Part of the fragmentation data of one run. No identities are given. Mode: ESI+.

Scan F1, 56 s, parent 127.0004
82.962: 5 / 108.985: 16 /
125.041: 5 / 127.000: 100

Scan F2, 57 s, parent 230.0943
172.045: 6 / 200.044: 35 /
214.061: 4 / 215.069: 100 /
216.073: 12 / 230.094: 58

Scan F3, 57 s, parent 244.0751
80.001: 5 / 104.990: 4 /
108.002: 87 / 109.008: 8 /
122.021: 18 / 123.005: 100 /
124.008: 8 / 126.016: 13 /
134.023: 9 / 141.995: 8 /
244.075: 90

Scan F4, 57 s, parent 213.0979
103.010: 14 / 121.026: 34 /
122.044: 28 / 123.052: 76 /
126.016: 14 / 135.055: 100 /
147.057: 53 / 149.072: 59 /
151.053: 25 / 159.059: 17 /
165.072: 18 / 177.072: 58 /
195.084: 17 / 213.098: 14

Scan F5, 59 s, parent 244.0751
79.999: 4 / 80.984: 4 /
84.033: 5 / 108.002: 100 /
109.006: 10 / 122.020: 20 /
123.004: 93 / 124.008: 9 /
126.017: 12 / 134.023: 10 /
136.025: 10 / 141.996: 12 /
200.079: 5 / 244.076: 89

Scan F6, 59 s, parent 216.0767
91.008: 18 / 93.024: 21 /
95.999: 11 / 103.011: 32 /
116.945: 12 / 120.042: 19 /
121.026: 100 / 132.921: 13 /
150.936: 14 / 164.038: 26 /
174.061: 14 / 176.041: 10 /
178.021: 22 / 216.077: 46

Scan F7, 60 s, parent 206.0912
107.031: 32 / 118.025: 21 /
127.000: 27 / 132.043: 30 /
134.022: 57 / 143.037: 13 /
144.045: 14 / 146.025: 27 /
148.041: 100 / 149.047: 19 /
160.043: 18 / 162.059: 19 /
204.074: 32 / 206.092: 81

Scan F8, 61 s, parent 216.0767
91.008: 14 / 93.026: 17 /
98.931: 22 / 103.011: 40 /
107.031: 13 / 120.041: 14 /
121.025: 100 / 132.921: 15 /
150.934: 20 / 158.064: 15 /
164.039: 26 / 172.045: 14 /
178.021: 35 / 216.077: 59

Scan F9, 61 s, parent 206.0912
107.031: 35 / 118.024: 25 /
127.000: 23 / 132.043: 21 /
134.023: 74 / 143.038: 17 /
146.025: 23 / 148.041: 100 /
149.047: 17 / 150.056: 16 /
162.059: 16 / 188.042: 15 /
204.076: 23 / 206.092: 90

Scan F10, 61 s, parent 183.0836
108.026: 61 / 109.034: 90 /
121.037: 78 / 122.021: 13 /
122.044: 19 / 124.011: 42 /
131.024: 16 / 132.030: 100 /
133.038: 26 / 135.054: 15 /
145.041: 22 / 146.048: 12 /
147.057: 73 / 165.071: 35

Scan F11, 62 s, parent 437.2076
110.029: 100 / 141.066: 22 /
155.059: 16 / 156.043: 91 /
157.047: 11 / 163.007: 9 /
169.066: 10 / 169.101: 16 /
195.060: 28 / 211.082: 64 /
227.086: 14 / 391.199: 8 /
435.169: 9 / 437.206: 19

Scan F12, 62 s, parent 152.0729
80.985: 24 / 94.020: 21 /
95.999: 24 / 108.039: 20 /
109.010: 25 / 110.018: 18 /
122.020: 45 / 123.027: 24 /
124.036: 92 / 134.022: 38 /
136.037: 17 / 137.047: 98 /
150.056: 49 / 152.073: 100

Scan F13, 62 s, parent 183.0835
108.026: 79 / 109.034: 100 /
121.036: 71 / 122.045: 31 /
124.011: 69 / 131.023: 22 /
132.031: 96 / 133.038: 23 /
135.055: 17 / 145.041: 34 /
147.057: 70 / 165.070: 27 /
181.043: 13 / 181.076: 13

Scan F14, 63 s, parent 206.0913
107.031: 23 / 118.025: 19 /
127.001: 12 / 132.043: 12 /
134.023: 60 / 146.025: 17 /
146.061: 10 / 148.041: 100 /
149.048: 20 / 150.057: 11 /
160.043: 16 / 162.059: 13 /
204.076: 18 / 206.092: 76

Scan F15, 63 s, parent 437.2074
110.029: 91 / 141.067: 22 /
155.060: 12 / 156.044: 100 /
157.046: 8 / 163.007: 8 /
169.068: 9 / 169.102: 14 /
195.060: 25 / 211.082: 58 /
212.085: 12 / 227.088: 11 /
435.174: 10 / 437.206: 18

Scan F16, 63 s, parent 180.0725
107.030: 30 / 108.027: 22 /
109.011: 41 / 109.033: 30 /
110.018: 47 / 121.038: 22 /
124.012: 99 / 132.032: 31 /
134.023: 38 / 137.034: 22 /
147.057: 25 / 178.057: 34 /
178.092: 27 / 180.073: 100

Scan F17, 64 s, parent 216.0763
80.985: 25 / 98.931: 38 /
103.011: 27 / 120.042: 27 /
121.025: 100 / 132.922: 33 /
150.935: 39 / 160.043: 26 /
162.058: 39 / 164.037: 27 /
172.046: 30 / 178.022: 26 /
190.059: 28 / 216.078: 99

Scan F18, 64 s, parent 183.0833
107.017: 17 / 108.026: 77 /
109.034: 99 / 121.036: 57 /
122.044: 25 / 124.011: 100 /
131.023: 17 / 132.030: 96 /
133.038: 15 / 135.054: 20 /
145.041: 28 / 147.056: 77 /
165.070: 34 / 181.043: 23

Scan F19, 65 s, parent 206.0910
107.030: 25 / 127.000: 13 /
127.037: 13 / 132.043: 12 /
134.023: 66 / 144.046: 14 /
146.025: 22 / 148.041: 100 /
149.047: 22 / 150.056: 12 /
160.043: 13 / 162.059: 15 /
204.076: 18 / 206.091: 82

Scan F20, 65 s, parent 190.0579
108.002: 7 / 111.998: 21 /
118.025: 8 / 133.015: 12 /
134.022: 8 / 144.045: 10 /
146.025: 32 / 147.032: 22 /
148.040: 9 / 160.042: 10 /
162.059: 28 / 172.044: 7 /
188.042: 7 / 190.058: 100

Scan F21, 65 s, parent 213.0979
108.025: 13 / 121.033: 19 /
122.045: 29 / 123.052: 67 /
133.039: 13 / 134.046: 22 /
135.054: 81 / 136.059: 13 /
139.051: 12 / 147.057: 58 /
149.073: 100 / 177.073: 56 /
195.084: 12 / 213.097: 11

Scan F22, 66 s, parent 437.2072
110.029: 73 / 141.066: 23 /
156.043: 100 / 163.007: 11 /
169.066: 8 / 169.103: 15 /
195.060: 32 / 197.101: 9 /
211.082: 70 / 227.087: 18 /
260.072: 26 / 261.076: 9 /
435.174: 12 / 437.204: 17

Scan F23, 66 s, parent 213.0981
108.026: 14 / 121.036: 14 /
122.044: 36 / 123.052: 78 /
133.039: 12 / 134.046: 32 /
135.055: 83 / 136.060: 11 /
147.056: 57 / 149.073: 100 /
151.052: 21 / 159.058: 13 /
177.072: 63 / 213.098: 11

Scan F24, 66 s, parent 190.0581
108.002: 6 / 111.998: 5 /
133.015: 12 / 134.022: 7 /
144.045: 5 / 146.025: 21 /
147.032: 18 / 148.040: 8 /
160.044: 7 / 162.058: 28 /
172.044: 6 / 188.042: 5 /
188.079: 5 / 190.058: 100

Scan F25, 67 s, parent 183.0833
96.012: 25 / 108.026: 47 /
109.034: 62 / 121.037: 70 /
122.043: 22 / 124.011: 100 /
131.021: 22 / 132.031: 59 /
133.037: 26 / 135.055: 17 /
145.041: 30 / 147.057: 56 /
165.071: 29 / 181.043: 41

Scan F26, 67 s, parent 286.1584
70.014: 72 / 110.028: 43 /
120.041: 40 / 127.049: 100 /
128.030: 22 / 134.023: 24 /
152.036: 31 / 155.049: 27 /
200.044: 25 / 200.977: 23 /
212.092: 40 / 215.069: 52 /
229.133: 45 / 284.110: 58

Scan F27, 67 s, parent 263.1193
70.014: 100 / 120.041: 69 /
134.024: 50 / 144.043: 43 /
148.040: 50 / 162.060: 50 /
175.064: 46 / 188.041: 46 /
188.079: 43 / 202.059: 100 /
216.077: 68 / 219.124: 71 /
261.104: 96 / 261.139: 44

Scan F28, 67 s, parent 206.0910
107.030: 28 / 127.000: 19 /
127.037: 27 / 134.023: 58 /
144.045: 17 / 146.026: 24 /
147.032: 15 / 148.041: 100 /
149.046: 15 / 160.044: 23 /
162.058: 19 / 204.039: 15 /
204.076: 34 / 206.091: 78

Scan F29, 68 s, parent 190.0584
108.002: 5 / 110.018: 5 /
120.041: 5 / 122.020: 5 /
133.015: 11 / 134.022: 6 /
144.046: 6 / 146.025: 23 /
147.033: 16 / 148.041: 9 /
160.043: 8 / 162.059: 23 /
172.044: 4 / 190.058: 100

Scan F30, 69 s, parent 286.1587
70.014: 100 / 107.031: 18 /
110.030: 53 / 120.041: 23 /
127.048: 71 / 134.023: 25 /
136.038: 19 / 155.049: 24 /
163.006: 18 / 173.061: 19 /
216.072: 16 / 226.061: 18 /
229.132: 62 / 284.114: 35

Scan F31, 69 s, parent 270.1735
98.015: 22 / 123.005: 71 /
124.004: 13 / 136.040: 15 /
138.030: 34 / 138.091: 13 /
141.065: 22 / 166.091: 18 /
183.121: 76 / 190.059: 14 /
195.061: 67 / 211.118: 100 /
212.124: 14 / 270.174: 22

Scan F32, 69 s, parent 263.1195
70.015: 56 / 95.999: 62 /
120.041: 68 / 121.048: 45 /
132.045: 41 / 134.022: 51 /
148.078: 100 / 160.041: 41 /
174.062: 52 / 202.059: 69 /
216.077: 61 / 219.126: 55 /
261.106: 57 / 263.120: 56

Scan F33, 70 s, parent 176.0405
80.984: 18 / 108.002: 43 /
120.042: 20 / 126.016: 17 /
130.028: 31 / 131.035: 28 /
132.040: 19 / 133.015: 78 /
134.022: 23 / 144.045: 48 /
146.025: 28 / 148.041: 35 /
174.061: 100 / 176.041: 29

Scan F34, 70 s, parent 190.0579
80.985: 8 / 110.018: 8 /
122.021: 6 / 132.043: 6 /
133.016: 8 / 144.044: 6 /
146.024: 24 / 147.032: 13 /
148.041: 8 / 160.043: 9 /
162.058: 18 / 188.043: 5 /
188.080: 7 / 190.058: 100

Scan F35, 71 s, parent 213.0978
108.028: 17 / 121.035: 21 /
122.044: 30 / 123.053: 62 /
126.017: 22 / 134.047: 17 /
135.055: 81 / 147.057: 43 /
149.073: 100 / 150.056: 32 /
150.935: 20 / 151.054: 19 /
176.077: 18 / 177.072: 55

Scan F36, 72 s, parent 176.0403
80.985: 17 / 107.030: 17 /
108.002: 34 / 120.040: 15 /
126.016: 17 / 130.027: 23 /
131.034: 25 / 132.043: 23 /
133.015: 57 / 134.022: 23 /
144.045: 33 / 148.041: 37 /
174.061: 100 / 176.041: 34

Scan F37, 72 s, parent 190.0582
94.020: 9 / 110.019: 9 /
120.041: 9 / 122.022: 12 /
133.014: 9 / 134.022: 11 /
144.046: 8 / 146.025: 29 /
147.033: 16 / 148.041: 13 /
160.043: 14 / 162.059: 25 /
172.043: 7 / 190.058: 100

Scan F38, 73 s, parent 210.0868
95.999: 41 / 122.020: 21 /
128.032: 32 / 134.023: 22 /
135.053: 22 / 136.039: 19 /
149.074: 33 / 150.021: 23 /
150.058: 31 / 162.059: 16 /
164.036: 20 / 164.076: 30 /
192.073: 16 / 210.087: 100

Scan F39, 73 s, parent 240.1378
96.036: 32 / 98.052: 26 /
98.931: 21 / 108.003: 12 /
124.073: 32 / 135.006: 17 /
148.040: 17 / 152.073: 38 /
163.007: 36 / 170.965: 16 /
178.043: 39 / 188.979: 12 /
238.086: 15 / 240.137: 100

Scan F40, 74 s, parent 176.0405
80.985: 26 / 95.999: 15 /
107.030: 22 / 108.002: 29 /
120.041: 16 / 130.027: 25 /
131.034: 21 / 132.042: 22 /
133.015: 52 / 144.045: 40 /
146.025: 15 / 148.041: 28 /
174.061: 100 / 176.041: 26

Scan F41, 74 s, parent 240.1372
96.036: 37 / 98.052: 20 /
98.930: 24 / 122.020: 17 /
124.072: 34 / 135.003: 21 /
152.071: 20 / 152.952: 17 /
163.007: 40 / 165.071: 15 /
178.052: 17 / 188.981: 19 /
192.074: 18 / 240.137: 100

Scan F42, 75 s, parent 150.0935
80.001: 33 / 104.009: 16 /
106.022: 25 / 107.030: 100 /
108.030: 19 / 120.041: 28 /
121.036: 15 / 122.021: 18 /
132.042: 34 / 134.023: 45 /
135.066: 18 / 137.047: 22 /
148.041: 18 / 150.093: 48

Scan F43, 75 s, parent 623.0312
163.007: 15 / 331.940: 8 /
351.947: 5 / 393.960: 15 /
413.967: 11 / 415.963: 11 /
455.981: 13 / 457.976: 5 /
475.988: 15 / 477.982: 34 /
540.003: 79 / 541.004: 10 /
558.015: 29 / 623.031: 100

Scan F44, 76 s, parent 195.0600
83.012: 6 / 108.998: 5 /
110.029: 22 / 123.003: 13 /
138.030: 100 / 139.032: 6 /
195.060: 29

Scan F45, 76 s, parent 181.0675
107.018: 5 / 108.026: 11 /
109.033: 12 / 118.021: 5 /
121.036: 96 / 122.044: 42 /
133.039: 100 / 134.021: 7 /
134.044: 8 / 135.055: 30 /
145.041: 9 / 150.045: 6 /
163.054: 9 / 164.041: 5

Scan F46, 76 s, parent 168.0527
91.009: 11 / 94.020: 13 /
95.004: 76 / 110.019: 17 /
120.041: 11 / 122.021: 30 /
123.029: 23 / 124.037: 56 /
125.003: 33 / 133.014: 11 /
137.042: 10 / 140.035: 14 /
148.041: 100 / 166.055: 52

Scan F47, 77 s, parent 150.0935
80.001: 55 / 92.004: 24 /
93.011: 18 / 95.999: 28 /
106.022: 33 / 107.030: 100 /
108.036: 36 / 109.035: 19 /
120.041: 29 / 122.021: 18 /
132.044: 27 / 134.023: 40 /
148.042: 31 / 150.095: 48

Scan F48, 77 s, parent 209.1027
96.000: 100 / 122.021: 13 /
125.032: 16 / 138.043: 15 /
146.025: 15 / 148.040: 18 /
150.054: 15 / 159.035: 24 /
160.043: 41 / 161.040: 14 /
162.059: 14 / 164.073: 16 /
190.057: 22 / 209.104: 14

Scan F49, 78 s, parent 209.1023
95.999: 100 / 107.028: 16 /
125.033: 19 / 132.043: 19 /
144.045: 15 / 146.025: 19 /
148.041: 17 / 150.057: 16 /
159.034: 60 / 160.042: 64 /
161.044: 16 / 162.058: 23 /
164.040: 15 / 190.059: 71

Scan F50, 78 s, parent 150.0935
80.001: 28 / 92.003: 27 /
106.023: 41 / 107.031: 100 /
108.036: 27 / 118.024: 19 /
120.041: 22 / 122.021: 22 /
132.044: 35 / 133.014: 20 /
134.023: 35 / 137.047: 48 /
148.043: 28 / 150.096: 30

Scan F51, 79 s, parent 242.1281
83.997: 100 / 86.050: 85 /
98.052: 48 / 98.931: 31 /
108.002: 78 / 122.021: 27 /
123.005: 67 / 129.028: 27 /
137.027: 23 / 152.061: 21 /
164.040: 21 / 180.072: 22 /
197.101: 38 / 240.137: 24

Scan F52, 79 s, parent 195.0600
83.013: 6 / 110.029: 22 /
123.003: 12 / 138.030: 100 /
139.032: 6 / 195.060: 28

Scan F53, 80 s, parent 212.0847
122.021: 35 / 123.052: 44 /
125.003: 32 / 125.033: 33 /
126.015: 31 / 128.032: 44 /
136.039: 42 / 149.073: 31 /
150.057: 48 / 164.037: 32 /
164.075: 36 / 166.054: 35 /
177.073: 34 / 210.087: 100

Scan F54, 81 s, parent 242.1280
83.996: 74 / 86.050: 50 /
98.052: 47 / 98.931: 33 /
108.002: 100 / 122.020: 24 /
123.005: 77 / 129.028: 49 /
134.059: 21 / 137.033: 38 /
164.038: 27 / 176.040: 20 /
197.102: 50 / 240.138: 32

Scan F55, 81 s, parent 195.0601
83.013: 6 / 110.029: 21 /
123.004: 12 / 138.030: 100 /
139.033: 6 / 195.060: 31

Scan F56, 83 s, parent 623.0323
163.006: 17 / 331.940: 10 /
351.948: 6 / 353.941: 5 /
393.961: 18 / 413.968: 12 /
415.966: 12 / 455.981: 14 /
475.988: 19 / 477.984: 38 /
540.003: 94 / 541.007: 12 /
558.015: 32 / 623.032: 100

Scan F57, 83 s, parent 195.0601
83.013: 7 / 110.029: 23 /
123.003: 14 / 138.030: 100 /
139.033: 5 / 195.061: 31

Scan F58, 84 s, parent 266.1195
96.000: 9 / 116.994: 4 /
135.007: 14 / 144.994: 13 /
163.007: 100 / 164.011: 8 /
207.039: 93 / 208.043: 10 /
221.104: 8

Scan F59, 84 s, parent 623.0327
163.006: 9 / 331.941: 8 /
351.948: 6 / 393.961: 15 /
413.967: 11 / 415.964: 10 /
455.982: 15 / 457.977: 5 /
475.988: 13 / 477.984: 28 /
540.004: 79 / 541.010: 7 /
558.016: 29 / 623.032: 100

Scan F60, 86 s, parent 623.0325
163.006: 11 / 331.944: 7 /
353.942: 5 / 393.961: 14 /
413.968: 11 / 415.962: 8 /
455.982: 12 / 457.979: 4 /
475.986: 16 / 477.983: 27 /
540.003: 76 / 541.006: 9 /
558.014: 29 / 623.032: 100

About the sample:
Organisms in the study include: Paenibacillus peoriae KCTC 3763, Pseudomonas fluorescens
Mass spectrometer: impact HD
Study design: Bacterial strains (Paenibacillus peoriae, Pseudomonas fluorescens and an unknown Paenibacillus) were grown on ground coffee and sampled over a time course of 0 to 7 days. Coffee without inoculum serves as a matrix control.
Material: ground coffee culture extract
Time: day 0
Extract: 50% methanol in water
Data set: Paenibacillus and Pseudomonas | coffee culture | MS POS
